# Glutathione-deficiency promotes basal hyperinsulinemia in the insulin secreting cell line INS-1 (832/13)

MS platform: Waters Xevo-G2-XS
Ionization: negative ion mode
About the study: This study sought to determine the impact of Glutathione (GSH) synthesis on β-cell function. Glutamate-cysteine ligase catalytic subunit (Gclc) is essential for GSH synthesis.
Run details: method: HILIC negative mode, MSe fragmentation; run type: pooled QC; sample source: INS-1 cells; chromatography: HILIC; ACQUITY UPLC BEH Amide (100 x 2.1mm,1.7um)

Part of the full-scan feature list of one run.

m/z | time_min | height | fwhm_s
154.946 | 9.53 | 1.1e5 | 41
232.925 | 9.55 | 1.1e5 | 56
325.183 | 9.71 | 1.0e6 | 10
339.200 | 9.71 | 7.1e5 | 10
311.170 | 9.71 | 1.6e5 | 11
255.232 | 9.76 | 5.9e5 | 16
283.263 | 9.78 | 1.3e5 | 24
248.973 | 9.90 | 9.5e4 | 24
94.980 | 10.08 | 7.3e5 | 31
76.969 | 10.08 | 3.0e5 | 31
172.957 | 10.08 | 2.0e5 | 18
196.994 | 10.08 | 1.5e5 | 19
119.015 | 10.10 | 1.6e5 | 40
283.263 | 10.22 | 2.2e5 | 8
237.090 | 10.29 | 9.5e4 | 61
130.089 | 10.54 | 8.4e4 | 4
130.089 | 11.04 | 8.6e4 | 6
130.088 | 11.54 | 1.0e5 | 4
